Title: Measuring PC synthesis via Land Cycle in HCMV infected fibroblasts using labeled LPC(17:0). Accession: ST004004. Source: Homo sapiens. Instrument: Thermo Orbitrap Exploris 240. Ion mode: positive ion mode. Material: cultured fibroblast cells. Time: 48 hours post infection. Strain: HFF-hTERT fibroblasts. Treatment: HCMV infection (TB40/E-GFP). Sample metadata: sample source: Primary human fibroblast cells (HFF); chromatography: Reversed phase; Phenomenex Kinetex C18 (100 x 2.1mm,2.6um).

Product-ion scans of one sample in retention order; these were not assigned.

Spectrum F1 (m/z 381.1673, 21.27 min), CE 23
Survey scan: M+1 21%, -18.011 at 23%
mz:120.1536 int:1 | mz:381.1671 int:100

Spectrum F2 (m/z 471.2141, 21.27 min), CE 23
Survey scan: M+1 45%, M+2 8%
mz:82.0834 int:2 | mz:121.9239 int:2 | mz:142.8647 int:2 | mz:175.1402 int:1 | mz:230.9588 int:1
mz:340.6711 int:2 | mz:471.2139 int:100

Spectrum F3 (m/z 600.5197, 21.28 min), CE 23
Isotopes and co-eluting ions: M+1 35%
mz:89.0266 int:98 | mz:93.8803 int:92 | mz:106.0955 int:93 | mz:138.1216 int:100 | mz:265.2072 int:94
mz:368.3655 int:87

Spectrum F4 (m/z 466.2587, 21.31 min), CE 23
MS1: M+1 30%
mz:71.9786 int:49 | mz:107.9670 int:75 | mz:108.0665 int:47 | mz:228.9684 int:100

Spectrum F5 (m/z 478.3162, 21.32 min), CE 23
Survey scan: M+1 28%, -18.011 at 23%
mz:57.0361 int:75 | mz:96.9327 int:100 | mz:228.9661 int:97 | mz:338.4071 int:81

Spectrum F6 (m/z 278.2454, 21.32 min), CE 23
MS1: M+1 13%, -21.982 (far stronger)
mz:56.9434 int:10 | mz:66.0944 int:9 | mz:184.0894 int:10 | mz:193.1791 int:11 | mz:196.7814 int:12
mz:202.0894 int:20 | mz:209.9475 int:11 | mz:278.2455 int:100

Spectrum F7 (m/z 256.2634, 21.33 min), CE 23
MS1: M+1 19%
mz:256.1856 int:1 | mz:256.2632 int:100

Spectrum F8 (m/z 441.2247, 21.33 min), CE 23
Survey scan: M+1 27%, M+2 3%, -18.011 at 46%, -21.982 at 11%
mz:441.1907 int:5 | mz:441.2241 int:100 | mz:441.2970 int:4

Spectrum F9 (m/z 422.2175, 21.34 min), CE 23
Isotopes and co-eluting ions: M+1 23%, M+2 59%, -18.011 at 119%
mz:53.0477 int:50 | mz:64.9679 int:55 | mz:66.0205 int:57 | mz:202.0894 int:84 | mz:349.3640 int:65
mz:363.7907 int:100 | mz:381.7997 int:67 | mz:414.3754 int:65

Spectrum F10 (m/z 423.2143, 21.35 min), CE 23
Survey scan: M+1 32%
mz:84.1124 int:1 | mz:89.0598 int:2 | mz:102.0254 int:1 | mz:133.0858 int:1 | mz:187.9441 int:1
mz:228.9659 int:1 | mz:363.7903 int:2 | mz:381.8015 int:1 | mz:423.2141 int:100

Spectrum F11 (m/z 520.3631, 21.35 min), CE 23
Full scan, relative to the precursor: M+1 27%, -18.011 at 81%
mz:72.1772 int:95 | mz:97.4619 int:82 | mz:122.3431 int:97 | mz:175.8607 int:100 | mz:190.5587 int:94
mz:237.6214 int:98 | mz:362.9204 int:93

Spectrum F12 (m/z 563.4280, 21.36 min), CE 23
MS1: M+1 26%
mz:228.9687 int:1 | mz:563.4274 int:100

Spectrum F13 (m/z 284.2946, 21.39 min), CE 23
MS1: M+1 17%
mz:284.2946 int:100

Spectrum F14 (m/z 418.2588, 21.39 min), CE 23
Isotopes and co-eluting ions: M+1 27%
mz:90.9318 int:79 | mz:119.8498 int:73 | mz:191.9928 int:74 | mz:222.9876 int:71 | mz:228.9669 int:100
mz:347.3902 int:75

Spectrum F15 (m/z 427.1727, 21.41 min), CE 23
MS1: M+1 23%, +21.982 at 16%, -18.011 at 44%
mz:57.0700 int:2 | mz:69.0380 int:1 | mz:69.9275 int:1 | mz:81.0698 int:2 | mz:106.0127 int:1
mz:164.0849 int:1 | mz:228.9686 int:3 | mz:266.7329 int:1 | mz:427.1725 int:100

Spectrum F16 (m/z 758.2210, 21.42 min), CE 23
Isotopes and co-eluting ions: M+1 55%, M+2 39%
mz:91.9333 int:4 | mz:149.0454 int:17 | mz:167.0554 int:10 | mz:185.1659 int:4 | mz:221.0846 int:21
mz:225.0430 int:13 | mz:228.9667 int:7 | mz:239.0951 int:23 | mz:281.0509 int:46 | mz:295.1032 int:5
mz:299.0617 int:100 | mz:341.0186 int:9 | mz:355.0701 int:41 | mz:359.0277 int:27 | mz:415.0367 int:43
mz:429.0885 int:61 | mz:494.8634 int:4 | mz:503.1083 int:54 | mz:545.0489 int:4 | mz:758.2213 int:9

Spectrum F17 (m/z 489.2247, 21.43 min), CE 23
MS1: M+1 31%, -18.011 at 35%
mz:228.9617 int:1 | mz:228.9737 int:1 | mz:377.1868 int:1 | mz:433.2522 int:1 | mz:489.2243 int:100

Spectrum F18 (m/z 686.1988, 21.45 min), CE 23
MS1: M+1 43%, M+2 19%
mz:151.8624 int:6 | mz:158.0161 int:6 | mz:167.9297 int:7 | mz:225.0436 int:8 | mz:228.0220 int:7
mz:239.0952 int:10 | mz:297.1017 int:6 | mz:343.0151 int:11 | mz:355.0702 int:38 | mz:356.0702 int:15
mz:357.0689 int:30 | mz:359.0298 int:21 | mz:360.0291 int:12 | mz:361.0257 int:31 | mz:361.6942 int:7
mz:429.0894 int:43 | mz:430.0910 int:37 | mz:431.0868 int:100 | mz:469.9984 int:7 | mz:491.0536 int:7
mz:686.2020 int:11

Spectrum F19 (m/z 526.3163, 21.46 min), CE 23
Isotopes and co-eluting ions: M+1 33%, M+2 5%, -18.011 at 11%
mz:107.9669 int:21 | mz:165.1598 int:6 | mz:327.2019 int:9 | mz:420.2105 int:8 | mz:441.2242 int:100
mz:442.2272 int:10 | mz:465.8744 int:7 | mz:466.3208 int:7 | mz:466.8825 int:6 | mz:504.2803 int:6

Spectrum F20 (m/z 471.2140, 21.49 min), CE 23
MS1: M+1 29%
mz:60.0812 int:1 | mz:74.0078 int:2 | mz:88.8610 int:1 | mz:88.9556 int:1 | mz:202.0780 int:9
mz:214.0034 int:1 | mz:237.1342 int:1 | mz:278.8641 int:1 | mz:400.0035 int:1 | mz:405.3224 int:2
mz:407.0124 int:1 | mz:471.2143 int:100

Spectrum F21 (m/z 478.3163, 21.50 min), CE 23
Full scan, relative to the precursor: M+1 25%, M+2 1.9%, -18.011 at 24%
mz:62.9034 int:15 | mz:117.0605 int:13 | mz:123.8617 int:14 | mz:202.0776 int:100 | mz:228.9613 int:17
mz:238.2828 int:14 | mz:290.2393 int:14

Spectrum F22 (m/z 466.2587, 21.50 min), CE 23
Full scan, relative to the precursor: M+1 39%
mz:60.0719 int:19 | mz:86.9074 int:17 | mz:104.0493 int:18 | mz:121.1176 int:17 | mz:159.9940 int:19
mz:202.0780 int:100 | mz:228.9688 int:25 | mz:348.8933 int:19 | mz:381.1683 int:17 | mz:409.2177 int:18

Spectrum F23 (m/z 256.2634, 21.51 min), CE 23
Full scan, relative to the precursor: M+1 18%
mz:256.2632 int:100

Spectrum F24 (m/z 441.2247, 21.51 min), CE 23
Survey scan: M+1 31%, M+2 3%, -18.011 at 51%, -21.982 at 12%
mz:228.9611 int:1 | mz:441.2243 int:100

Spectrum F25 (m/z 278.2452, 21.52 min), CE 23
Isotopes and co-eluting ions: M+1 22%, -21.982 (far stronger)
mz:151.8652 int:15 | mz:163.1322 int:13 | mz:164.1867 int:14 | mz:278.2453 int:100

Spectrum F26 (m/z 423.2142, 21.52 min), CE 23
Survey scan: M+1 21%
mz:85.1012 int:1 | mz:89.0597 int:1 | mz:98.9263 int:1 | mz:133.0861 int:1 | mz:154.0609 int:1
mz:163.8368 int:1 | mz:350.8730 int:1 | mz:363.7895 int:2 | mz:381.8001 int:1 | mz:423.2139 int:100

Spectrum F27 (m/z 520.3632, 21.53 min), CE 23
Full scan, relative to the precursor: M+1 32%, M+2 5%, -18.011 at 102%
mz:56.0847 int:78 | mz:73.1019 int:72 | mz:148.0771 int:89 | mz:228.9648 int:100 | mz:250.9231 int:69
mz:256.9547 int:63 | mz:266.8969 int:79 | mz:313.2108 int:81 | mz:376.2838 int:85

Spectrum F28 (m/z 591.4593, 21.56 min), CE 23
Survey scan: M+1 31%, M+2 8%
mz:228.9657 int:1 | mz:591.4581 int:100

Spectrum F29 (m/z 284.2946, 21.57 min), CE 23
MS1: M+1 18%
mz:284.2944 int:100

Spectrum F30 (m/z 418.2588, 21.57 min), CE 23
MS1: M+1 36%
mz:75.8996 int:69 | mz:135.0956 int:79 | mz:194.2213 int:68 | mz:228.9668 int:100 | mz:282.7689 int:68
mz:418.2605 int:79

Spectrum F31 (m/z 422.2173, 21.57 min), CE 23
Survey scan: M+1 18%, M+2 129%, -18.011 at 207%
mz:94.9934 int:35 | mz:99.9467 int:31 | mz:133.9115 int:33 | mz:312.8894 int:30 | mz:363.7903 int:100
mz:381.8019 int:50 | mz:393.8750 int:33

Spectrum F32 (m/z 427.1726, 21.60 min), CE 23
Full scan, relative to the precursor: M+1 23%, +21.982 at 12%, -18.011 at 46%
mz:57.0699 int:1 | mz:71.0856 int:2 | mz:81.0698 int:3 | mz:82.0729 int:2 | mz:155.1429 int:3
mz:168.8216 int:1 | mz:202.0659 int:3 | mz:228.9674 int:3 | mz:344.9491 int:1 | mz:427.1722 int:100

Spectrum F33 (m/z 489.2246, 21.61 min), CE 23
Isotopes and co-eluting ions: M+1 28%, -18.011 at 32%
mz:228.9666 int:1 | mz:377.1873 int:1 | mz:418.9967 int:1 | mz:433.2508 int:1 | mz:489.2243 int:100

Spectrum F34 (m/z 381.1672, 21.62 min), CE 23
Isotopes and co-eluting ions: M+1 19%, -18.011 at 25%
mz:380.3524 int:3 | mz:381.1671 int:100 | mz:381.2975 int:7 | mz:381.3549 int:3

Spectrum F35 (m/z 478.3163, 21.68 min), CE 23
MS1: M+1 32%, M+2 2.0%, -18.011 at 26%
mz:57.3792 int:60 | mz:63.5719 int:63 | mz:78.0388 int:64 | mz:115.2337 int:53 | mz:115.4222 int:61
mz:140.0561 int:61 | mz:163.2852 int:56 | mz:228.9648 int:100

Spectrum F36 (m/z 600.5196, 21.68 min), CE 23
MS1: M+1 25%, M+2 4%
mz:74.9910 int:47 | mz:89.0595 int:51 | mz:202.0895 int:100 | mz:228.9592 int:61 | mz:242.8018 int:57
mz:462.7207 int:51 | mz:595.1752 int:52

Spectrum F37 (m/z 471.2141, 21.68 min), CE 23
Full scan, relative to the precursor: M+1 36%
mz:137.9421 int:2 | mz:184.1364 int:1 | mz:223.2738 int:2 | mz:237.1342 int:2 | mz:250.9297 int:1
mz:252.9519 int:1 | mz:287.1933 int:2 | mz:405.3206 int:2 | mz:449.3836 int:2 | mz:471.2137 int:100

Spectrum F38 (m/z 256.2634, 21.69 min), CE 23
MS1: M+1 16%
mz:256.2632 int:100

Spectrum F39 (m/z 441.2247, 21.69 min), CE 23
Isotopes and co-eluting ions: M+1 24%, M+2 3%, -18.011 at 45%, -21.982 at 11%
mz:441.1908 int:5 | mz:441.2243 int:100 | mz:441.2981 int:4

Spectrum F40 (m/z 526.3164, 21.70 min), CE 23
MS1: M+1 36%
mz:76.9190 int:8 | mz:103.1017 int:9 | mz:107.9669 int:14 | mz:327.2018 int:18 | mz:333.7897 int:8
mz:429.0018 int:7 | mz:441.2242 int:100 | mz:442.2275 int:9 | mz:464.5543 int:8 | mz:496.0746 int:8
mz:498.1380 int:7

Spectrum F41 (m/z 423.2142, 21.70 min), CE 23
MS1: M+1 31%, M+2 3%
mz:89.0597 int:1 | mz:138.9589 int:1 | mz:172.2053 int:1 | mz:300.3609 int:1 | mz:363.7902 int:3
mz:381.7989 int:1 | mz:423.2137 int:100

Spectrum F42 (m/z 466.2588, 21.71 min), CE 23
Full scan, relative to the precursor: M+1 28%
mz:73.9053 int:100 | mz:90.9767 int:100 | mz:90.9906 int:81 | mz:107.9672 int:94 | mz:128.0299 int:85
mz:384.7146 int:99 | mz:449.0712 int:91 | mz:462.8492 int:97

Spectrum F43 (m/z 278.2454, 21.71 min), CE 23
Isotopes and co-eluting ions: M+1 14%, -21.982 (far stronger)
mz:159.1529 int:9 | mz:202.0894 int:19 | mz:258.3045 int:10 | mz:278.2455 int:100

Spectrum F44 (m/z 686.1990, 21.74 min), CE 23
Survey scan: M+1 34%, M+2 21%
mz:138.0850 int:8 | mz:169.1769 int:8 | mz:202.0777 int:38 | mz:221.0851 int:20 | mz:239.0949 int:11
mz:341.0181 int:10 | mz:343.0169 int:9 | mz:355.0709 int:40 | mz:356.0706 int:31 | mz:357.0386 int:7
mz:357.0673 int:37 | mz:359.0295 int:21 | mz:360.0315 int:14 | mz:361.0274 int:25 | mz:412.9592 int:9
mz:429.0882 int:36 | mz:430.0908 int:34 | mz:431.0873 int:100 | mz:525.2763 int:7 | mz:667.5958 int:7
mz:686.2021 int:26

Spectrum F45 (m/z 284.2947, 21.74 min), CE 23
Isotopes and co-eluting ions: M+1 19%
mz:202.0780 int:1 | mz:284.2946 int:100

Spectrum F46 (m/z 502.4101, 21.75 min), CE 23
mz:62.8981 int:17 | mz:95.8959 int:21 | mz:102.1195 int:23 | mz:121.0073 int:17 | mz:187.1868 int:19
mz:202.0779 int:100 | mz:281.0515 int:25 | mz:299.0628 int:32

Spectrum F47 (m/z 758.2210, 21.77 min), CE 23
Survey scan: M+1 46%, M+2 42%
mz:102.1276 int:5 | mz:149.0450 int:19 | mz:167.0558 int:7 | mz:184.0733 int:91 | mz:200.7962 int:5
mz:221.0847 int:18 | mz:225.0432 int:12 | mz:228.9686 int:8 | mz:239.0955 int:22 | mz:281.0508 int:36
mz:289.8084 int:5 | mz:295.1035 int:7 | mz:299.0616 int:100 | mz:341.0190 int:13 | mz:355.0706 int:51
mz:359.0293 int:35 | mz:415.0364 int:47 | mz:429.0890 int:65 | mz:503.1078 int:55 | mz:624.3167 int:6
mz:648.3670 int:5 | mz:758.2213 int:13

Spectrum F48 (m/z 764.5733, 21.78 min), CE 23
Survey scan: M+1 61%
mz:85.1012 int:5 | mz:102.1277 int:100 | mz:607.3913 int:15 | mz:663.4519 int:22

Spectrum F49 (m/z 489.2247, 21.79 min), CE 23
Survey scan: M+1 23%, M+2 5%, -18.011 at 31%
mz:228.9598 int:1 | mz:228.9727 int:1 | mz:294.7412 int:1 | mz:377.1867 int:2 | mz:433.2496 int:2
mz:489.2243 int:100

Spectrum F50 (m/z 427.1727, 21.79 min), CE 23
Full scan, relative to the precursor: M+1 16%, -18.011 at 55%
mz:57.0700 int:2 | mz:70.0874 int:1 | mz:81.0698 int:3 | mz:84.9823 int:1 | mz:86.8674 int:2
mz:98.0987 int:1 | mz:109.1004 int:1 | mz:133.1609 int:2 | mz:141.0955 int:1 | mz:155.1431 int:2
mz:216.0737 int:1 | mz:228.9611 int:2 | mz:299.9902 int:1 | mz:393.1522 int:1 | mz:427.1722 int:100

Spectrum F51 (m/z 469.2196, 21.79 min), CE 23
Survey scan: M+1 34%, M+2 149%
mz:52.0414 int:1 | mz:218.1135 int:1 | mz:228.9716 int:2 | mz:462.9249 int:2 | mz:469.2197 int:100

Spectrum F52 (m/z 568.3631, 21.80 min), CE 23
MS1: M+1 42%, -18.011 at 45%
mz:130.8911 int:25 | mz:228.9662 int:24 | mz:483.2715 int:100

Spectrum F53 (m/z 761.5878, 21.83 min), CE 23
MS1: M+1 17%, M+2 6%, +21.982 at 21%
mz:184.0732 int:100 | mz:202.0894 int:31 | mz:224.1214 int:16 | mz:228.9710 int:18 | mz:281.0501 int:25
mz:295.7754 int:17 | mz:299.0625 int:31 | mz:300.0634 int:36 | mz:301.0604 int:30 | mz:302.0595 int:20
mz:305.1887 int:18 | mz:316.3739 int:16 | mz:417.0357 int:17 | mz:418.0334 int:29 | mz:429.0884 int:22
mz:430.0905 int:29 | mz:431.0869 int:28 | mz:432.0892 int:27 | mz:432.2839 int:18 | mz:504.1077 int:21
mz:505.1055 int:20 | mz:506.1066 int:41

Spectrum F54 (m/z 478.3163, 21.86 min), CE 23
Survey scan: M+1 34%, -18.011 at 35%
mz:53.1240 int:82 | mz:61.5656 int:71 | mz:68.0714 int:95 | mz:69.4771 int:85 | mz:73.4073 int:87
mz:93.5690 int:100 | mz:103.5050 int:83 | mz:142.5773 int:81 | mz:152.2330 int:75 | mz:228.9689 int:100
mz:277.4717 int:85 | mz:352.1858 int:85

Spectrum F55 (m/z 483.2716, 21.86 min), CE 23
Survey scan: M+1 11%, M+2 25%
mz:82.9981 int:1 | mz:104.1141 int:1 | mz:111.0366 int:1 | mz:180.8404 int:1 | mz:432.7395 int:1
mz:461.2657 int:1 | mz:483.2715 int:100

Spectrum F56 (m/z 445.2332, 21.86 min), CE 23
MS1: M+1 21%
mz:89.9953 int:1 | mz:131.8223 int:1 | mz:201.9279 int:1 | mz:228.9644 int:2 | mz:445.2330 int:100

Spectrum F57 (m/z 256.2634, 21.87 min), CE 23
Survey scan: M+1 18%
mz:256.1855 int:1 | mz:256.2631 int:100

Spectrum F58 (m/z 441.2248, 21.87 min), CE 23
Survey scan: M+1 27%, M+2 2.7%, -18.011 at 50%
mz:441.2242 int:100 | mz:441.2977 int:5

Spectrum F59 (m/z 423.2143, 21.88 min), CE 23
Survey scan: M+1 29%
mz:54.0622 int:1 | mz:85.1008 int:1 | mz:89.0598 int:1 | mz:133.0857 int:1 | mz:150.0061 int:1
mz:191.0211 int:1 | mz:257.1273 int:1 | mz:274.8184 int:1 | mz:363.7897 int:1 | mz:381.8001 int:1
mz:423.2139 int:100

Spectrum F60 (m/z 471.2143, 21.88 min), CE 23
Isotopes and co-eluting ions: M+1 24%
mz:51.0029 int:2 | mz:74.9498 int:1 | mz:121.9824 int:1 | mz:228.9692 int:2 | mz:237.1338 int:3
mz:405.3215 int:3 | mz:471.2143 int:100

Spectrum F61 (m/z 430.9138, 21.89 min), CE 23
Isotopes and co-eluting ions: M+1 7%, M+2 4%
mz:158.9651 int:25 | mz:226.9514 int:100 | mz:361.0260 int:32 | mz:412.2827 int:24

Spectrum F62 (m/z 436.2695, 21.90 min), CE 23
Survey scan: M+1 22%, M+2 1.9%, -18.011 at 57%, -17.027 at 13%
mz:50.9157 int:94 | mz:62.0334 int:90 | mz:136.0756 int:96 | mz:220.8334 int:100

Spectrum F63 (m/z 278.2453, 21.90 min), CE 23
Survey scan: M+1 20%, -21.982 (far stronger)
mz:61.6539 int:9 | mz:89.3009 int:10 | mz:93.4551 int:7 | mz:184.3026 int:8 | mz:231.9963 int:11
mz:278.2454 int:100
